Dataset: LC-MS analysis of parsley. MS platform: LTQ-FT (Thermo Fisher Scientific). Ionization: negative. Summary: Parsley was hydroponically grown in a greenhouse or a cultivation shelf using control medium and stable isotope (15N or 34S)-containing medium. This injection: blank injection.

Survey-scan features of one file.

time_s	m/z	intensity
377	336.8585	2.7e3
504	336.8584	3.7e4
504	190.9279	6.4e3
504	552.7237	4.5e3
504	480.7935	4.3e3
504	334.8631	3.9e3
504	340.8354	3.5e3
504	308.8635	2.7e3
595	336.8585	6.1e3
595	482.7889	3.3e3
729	336.8585	7.5e3
823	352.8533	6.0e3
823	307.8557	3.1e3
827	235.9262	7.6e3
827	281.9498	4.5e3
895	386.8408	3.9e3
1083	336.8585	6.6e3
1311	336.8584	1.0e4
1311	190.9280	4.0e3
1337	336.8585	5.4e3
1337	190.9279	2.8e3
1486	281.9498	2.6e3
1489	327.9737	2.7e3
1964	336.8584	6.7e3
1964	190.9279	2.7e3
2085	336.8585	2.8e3
2564	336.8585	1.1e4
2564	482.7889	7.0e3
2670	190.9279	3.0e3
3493	230.9861	3.4e3
3501	230.9861	4.6e3
3507	294.9820	2.7e3
3516	230.9861	5.8e3
3726	614.1747	2.7e3
3729	261.1527	2.8e3
3746	242.1762	9.1e3
3807	588.9556	3.6e3
3893	614.1551	2.9e3
3930	540.9746	3.6e3
3938	614.1574	2.6e3
